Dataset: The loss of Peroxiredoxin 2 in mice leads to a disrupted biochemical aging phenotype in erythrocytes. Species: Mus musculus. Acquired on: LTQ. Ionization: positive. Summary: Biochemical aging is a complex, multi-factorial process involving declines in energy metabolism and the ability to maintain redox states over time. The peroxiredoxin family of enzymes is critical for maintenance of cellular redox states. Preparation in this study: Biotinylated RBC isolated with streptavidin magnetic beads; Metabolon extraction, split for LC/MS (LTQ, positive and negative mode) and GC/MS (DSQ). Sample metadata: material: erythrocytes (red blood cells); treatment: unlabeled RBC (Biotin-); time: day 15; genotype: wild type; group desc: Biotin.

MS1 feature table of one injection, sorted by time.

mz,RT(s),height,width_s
794.6,351,1.9e4,2
610.1,351,1.9e4,2
286.2,351,1.8e4,6
645.6,351,1.7e4,3
599.6,351,1.6e4,2
100.3,351,1.6e4,11
188.1,351,1.5e4,5
819.5,351,1.3e4,3
876.6,351,1.3e4,3
363.0,351,1.3e4,4
158.2,351,1.0e4,9
460.3,351,9.5e3,2
863.6,351,9.4e3,2
514.4,351,9.3e3,5
704.5,351,8.7e3,3
887.1,351,8.5e3,3
746.6,351,8.3e3,3
701.3,351,7.4e3,3
901.7,351,6.6e3,4
860.5,352,6.1e4,3
180.3,352,5.2e4,13
824.9,352,4.2e4,4
455.1,352,3.4e4,2
510.3,352,3.1e4,2
675.4,352,3.0e4,3
554.4,352,2.3e4,2
807.2,352,2.3e4,5
601.4,352,2.1e4,2
849.9,352,1.6e4,6
697.6,352,1.4e4,3
481.4,352,1.4e4,3
333.2,352,1.2e4,7
483.3,352,1.0e4,3
603.6,352,1.0e4,3
903.5,352,7.7e3,5
203.1,352,4.1e4,16
218.1,352,1.8e4,8
865.4,352,1.6e4,3
776.2,352,1.5e4,2
625.8,352,1.4e4,2
515.5,352,1.3e4,4
233.2,352,1.2e4,7
857.5,352,1.2e4,3
264.2,352,1.1e4,6
929.3,352,1.1e4,3
263.2,352,9.7e3,12
888.7,352,8.8e3,4
702.3,352,7.0e3,3
579.6,352,4.2e4,2
926.4,352,2.2e4,5
536.0,352,2.0e4,4
557.5,352,1.7e4,3
187.1,352,1.7e4,17
344.4,352,9.2e3,2
710.7,352,8.5e3,7
334.3,352,7.6e3,5
497.5,353,2.1e4,3
557.9,353,2.0e4,1
504.4,353,1.4e4,2
535.3,353,1.3e4,3
615.4,353,1.0e4,5
145.2,353,7.4e3,11
422.2,353,3.2e4,3
503.5,353,2.1e4,4
211.2,353,1.7e4,11
912.0,353,1.5e4,2
491.3,353,1.4e4,5
294.2,353,1.0e4,2
406.3,354,5.4e4,4
405.5,354,4.8e4,3
519.9,354,1.4e4,2
464.1,354,1.4e4,3
896.5,354,1.4e4,7
541.4,354,8.3e3,4
672.2,354,6.5e3,5
795.9,354,5.7e4,3
802.4,354,4.4e4,3
404.5,354,2.3e4,3
223.2,354,2.2e4,6
402.6,354,2.1e4,4
403.6,354,2.0e4,3
927.4,354,1.6e4,5
818.7,354,1.6e4,4
310.3,354,1.1e4,5
600.7,354,9.7e3,2
926.8,355,2.5e4,3
777.5,355,2.1e4,2
436.3,355,2.0e4,5
911.6,355,1.6e4,3
492.0,355,1.5e4,6
477.5,355,1.2e4,3
561.2,355,1.1e4,4
389.1,355,3.2e4,2
371.2,355,2.6e4,3
207.1,355,2.2e4,2
817.3,355,1.8e4,5
381.4,355,1.5e4,3
841.8,355,1.4e4,3
242.2,355,1.2e4,4
914.4,355,7.9e3,4
248.0,355,7.3e3,4
183.2,355,1.8e4,4
485.4,355,1.2e4,4
775.9,355,1.1e4,6
663.7,355,8.7e3,3
252.2,355,7.7e3,4
160.4,356,2.5e4,3
174.2,356,1.8e4,4
842.6,356,1.5e4,4
214.3,356,1.2e4,5
590.2,356,1.2e4,2
738.5,356,8.9e3,7
874.6,356,8.1e3,3
403.3,356,1.6e4,5
322.6,356,1.5e4,5
240.2,356,1.5e4,4
216.2,356,1.5e4,4
848.9,356,1.3e4,2
718.4,356,1.2e4,5
250.2,356,1.2e4,4
596.3,356,1.1e4,3
716.3,357,4.9e4,4
861.4,357,1.9e4,4
925.6,357,1.4e4,2
645.2,357,1.2e4,2
526.2,357,9.8e3,3
282.3,357,9.2e3,6
118.3,357,7.4e3,5
939.2,357,6.7e3,4
783.7,357,4.1e4,2
234.2,357,2.8e4,5
330.2,357,1.8e4,3
940.5,357,1.4e4,3
794.2,357,1.4e4,4
706.4,357,1.4e4,3
176.1,357,1.2e4,2
192.2,357,1.1e4,4
956.4,357,9.3e3,2
745.0,357,9.1e3,4
890.1,357,9.1e3,4
877.7,357,8.8e3,3
248.3,357,7.2e3,4
115.1,357,6.8e3,4
261.2,357,6.6e3,2
762.5,357,4.6e4,6
701.4,357,4.4e4,4
633.3,357,1.7e4,3
906.9,357,1.6e4,2
303.2,357,1.4e4,3
643.1,357,1.4e4,10
170.2,357,1.4e4,4
309.2,357,1.3e4,3
461.3,357,1.1e4,2
158.2,357,1.0e4,4
432.3,357,9.5e3,4
318.3,357,9.4e3,3
420.2,358,3.8e4,3
149.0,358,3.8e4,5
195.0,358,3.4e4,2
478.0,358,2.7e4,3
772.5,358,2.6e4,8
663.3,358,2.6e4,4
172.2,358,2.0e4,4
496.2,358,1.9e4,1
344.1,358,1.5e4,3
850.9,358,1.5e4,2
331.2,358,1.5e4,3
332.3,358,1.4e4,5
306.4,358,1.3e4,5
364.3,358,1.2e4,2
858.4,358,9.7e3,5
635.2,358,9.2e3,4
514.2,358,9.1e3,2
438.8,358,8.4e3,7
446.2,358,7.9e3,4
349.1,358,6.7e3,4
829.7,358,5.8e4,2
723.5,358,2.5e4,8
503.4,358,1.8e4,2
823.6,358,1.6e4,3
452.3,358,1.6e4,3
770.3,358,1.4e4,8
727.5,358,1.3e4,2
594.2,358,8.3e3,3
855.6,358,8.3e3,2
732.1,359,5.5e4,3
904.2,359,1.4e4,5
728.8,359,1.1e4,2
824.7,359,6.2e4,4
530.2,359,2.0e4,2
613.5,359,1.4e4,6
612.1,359,1.3e4,5
878.7,359,1.2e4,4
730.4,359,2.8e4,6
400.3,359,2.3e4,3
880.0,359,2.0e4,2
551.3,359,1.4e4,5
905.0,359,1.3e4,3
639.7,359,8.7e3,5
620.6,360,6.5e4,1
